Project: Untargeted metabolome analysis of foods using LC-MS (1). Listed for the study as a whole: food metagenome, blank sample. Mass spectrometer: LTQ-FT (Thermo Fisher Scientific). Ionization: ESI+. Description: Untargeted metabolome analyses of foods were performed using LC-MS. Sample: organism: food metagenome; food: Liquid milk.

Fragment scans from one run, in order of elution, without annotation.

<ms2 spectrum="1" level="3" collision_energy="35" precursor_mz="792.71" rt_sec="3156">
<Mz>337.926 437.434 606.997 626.474 679.841 722.007 736.160 776.394 778.162</Mz>
<I>968 361 1041 1060 623 1312 10000 562 388</I>
</ms2>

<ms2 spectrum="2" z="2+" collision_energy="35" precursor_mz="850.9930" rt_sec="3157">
<Mz>437.143 441.211 632.910 722.046 735.894 792.504 803.207 898.646 959.514 1151.524 1260.522 1261.710 1470.850 1471.930</Mz>
<I>1077 1410 1484 1121 5664 10000 1233 1279 1616 1366 2729 1216 4634 1092</I>
</ms2>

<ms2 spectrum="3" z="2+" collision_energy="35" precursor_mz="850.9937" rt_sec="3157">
<Mz>550.235 633.032 731.140 735.899 742.378 792.404 794.652 803.249 898.745 959.727 969.773 1151.748 1260.669 1470.940</Mz>
<I>1754 2062 1241 2842 1300 10000 917 861 1538 1122 856 1635 5503 5762</I>
</ms2>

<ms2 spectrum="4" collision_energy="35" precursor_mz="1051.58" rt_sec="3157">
<Mz>449.147 501.870 506.263 606.372 614.193 685.353 885.749 977.114 1000.813 1025.216 1039.486</Mz>
<I>1293 1410 1605 1499 806 1586 4521 4043 10000 1581 9116</I>
</ms2>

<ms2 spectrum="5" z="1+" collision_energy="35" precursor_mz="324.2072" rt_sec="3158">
<Mz>212.079 268.127</Mz>
<I>263 10000</I>
</ms2>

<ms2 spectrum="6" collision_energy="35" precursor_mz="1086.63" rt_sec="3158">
<Mz>408.996 644.079 873.142 991.967 1002.369 1026.273 1069.651</Mz>
<I>10000 8364 6875 3022 5986 3628 3330</I>
</ms2>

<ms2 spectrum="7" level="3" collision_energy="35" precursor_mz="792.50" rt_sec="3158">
<Mz>323.601 437.031 512.025 550.201 607.450 630.811 672.543 679.404 680.794 721.796 725.765 735.980 778.541 781.719</Mz>
<I>793 995 778 1621 678 1051 786 854 950 1129 775 10000 2328 756</I>
</ms2>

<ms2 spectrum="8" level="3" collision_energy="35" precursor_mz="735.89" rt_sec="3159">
<Mz>201.983 550.179 668.529 721.841</Mz>
<I>2522 6289 10000 1825</I>
</ms2>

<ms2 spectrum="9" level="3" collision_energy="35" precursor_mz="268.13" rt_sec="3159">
<Mz>212.136 252.197</Mz>
<I>10000 543</I>
</ms2>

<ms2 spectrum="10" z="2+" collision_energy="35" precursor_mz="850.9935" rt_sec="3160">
<Mz>441.204 632.971 679.515 731.089 735.920 792.420 803.292 814.054 898.669 959.604 999.189 1151.808 1260.796 1470.975</Mz>
<I>1509 1273 1306 1246 3667 10000 3218 1591 3003 2117 1255 1344 6279 4492</I>
</ms2>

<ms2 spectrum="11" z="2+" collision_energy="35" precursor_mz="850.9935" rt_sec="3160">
<Mz>441.227 632.865 731.073 735.924 742.516 792.575 803.267 898.689 959.697 1151.636 1260.730 1261.849 1470.820 1471.856</Mz>
<I>1116 1418 756 2072 684 10000 700 1421 1637 1114 3521 981 2527 1404</I>
</ms2>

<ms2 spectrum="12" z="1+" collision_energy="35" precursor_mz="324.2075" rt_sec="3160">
<Mz>268.233</Mz>
<I>10000</I>
</ms2>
